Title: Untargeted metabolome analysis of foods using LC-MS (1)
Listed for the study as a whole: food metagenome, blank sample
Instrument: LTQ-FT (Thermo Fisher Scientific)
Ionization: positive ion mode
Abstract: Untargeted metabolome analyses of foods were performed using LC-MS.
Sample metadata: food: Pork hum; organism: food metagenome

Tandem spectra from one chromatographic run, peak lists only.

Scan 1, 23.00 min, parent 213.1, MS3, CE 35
70.0, 29; 116.0, 100

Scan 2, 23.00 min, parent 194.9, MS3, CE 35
125.9, 100; 138.9, 7; 167.2, 49

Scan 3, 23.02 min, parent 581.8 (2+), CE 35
203.0, 7; 211.1, 10; 349.4, 9; 355.4, 9; 484.3, 7; 504.4, 8; 505.3, 5; 509.0, 6; 513.0, 6; 513.6, 51; 514.6, 5; 522.6, 32; 523.4, 8; 531.2, 4; 542.2, 7; 549.2, 4; 550.7, 8; 551.5, 5; 555.1, 8; 558.8, 8; 563.8, 58; 565.1, 13; 573.1, 100; 623.4, 8; 658.5, 5; 679.5, 9; 732.2, 9; 814.3, 20; 815.8, 5; 925.4, 6; 934.2, 9; 942.6, 97; 943.6, 23; 952.5, 87; 953.4, 26; 1066.9, 8

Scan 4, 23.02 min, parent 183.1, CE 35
129.0, 8; 141.9, 6; 146.9, 43; 165.0, 100

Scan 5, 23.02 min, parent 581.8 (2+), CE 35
183.2, 8; 210.8, 9; 221.1, 8; 446.1, 7; 484.5, 11; 488.9, 11; 491.4, 13; 492.2, 7; 513.6, 45; 522.5, 47; 523.4, 8; 533.6, 19; 542.3, 13; 551.5, 25; 555.7, 26; 558.5, 9; 563.7, 21; 564.6, 20; 571.1, 9; 573.2, 100; 574.1, 8; 636.3, 7; 679.4, 14; 686.4, 7; 689.3, 13; 690.2, 16; 698.3, 9; 790.6, 10; 797.4, 9; 798.4, 8; 814.5, 30; 942.6, 65; 943.5, 18; 952.4, 62; 953.6, 33; 1066.6, 14

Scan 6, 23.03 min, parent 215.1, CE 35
115.9, 100; 169.1, 2

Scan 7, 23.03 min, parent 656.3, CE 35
210.8, 18; 346.4, 4; 356.1, 18; 377.1, 5; 407.3, 23; 422.5, 18; 423.2, 22; 442.2, 12; 443.3, 14; 460.4, 77; 461.3, 33; 539.4, 17; 552.2, 100; 557.5, 23; 558.5, 81; 567.0, 17; 570.3, 24; 581.3, 12; 612.6, 40; 638.9, 3; 639.6, 31

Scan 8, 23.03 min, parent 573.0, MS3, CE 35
203.1, 30; 211.0, 8; 331.1, 13; 424.0, 7; 503.3, 7; 504.6, 100; 513.5, 32; 542.0, 3; 546.4, 23; 564.4, 65

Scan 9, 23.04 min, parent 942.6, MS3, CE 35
308.1, 13; 419.4, 4; 484.4, 4; 506.7, 4; 523.4, 16; 568.2, 7; 569.4, 17; 580.4, 24; 581.5, 30; 588.4, 15; 598.4, 15; 603.9, 29; 623.5, 21; 650.5, 14; 663.9, 19; 667.3, 31; 685.4, 7; 712.2, 5; 732.3, 11; 778.5, 11; 779.5, 11; 796.3, 39; 814.5, 89; 907.5, 8; 924.9, 100; 926.1, 11

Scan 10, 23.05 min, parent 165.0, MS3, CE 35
110.8, 4; 128.9, 19; 147.0, 100

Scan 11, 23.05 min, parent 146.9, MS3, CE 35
68.8, 100; 80.8, 6; 110.9, 14; 128.9, 34

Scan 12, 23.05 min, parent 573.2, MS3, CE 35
145.2, 8; 182.9, 20; 203.1, 72; 504.9, 31; 513.4, 53; 520.2, 94; 523.5, 27; 529.3, 59; 538.4, 90; 548.1, 10; 556.0, 100; 563.9, 77; 565.3, 21
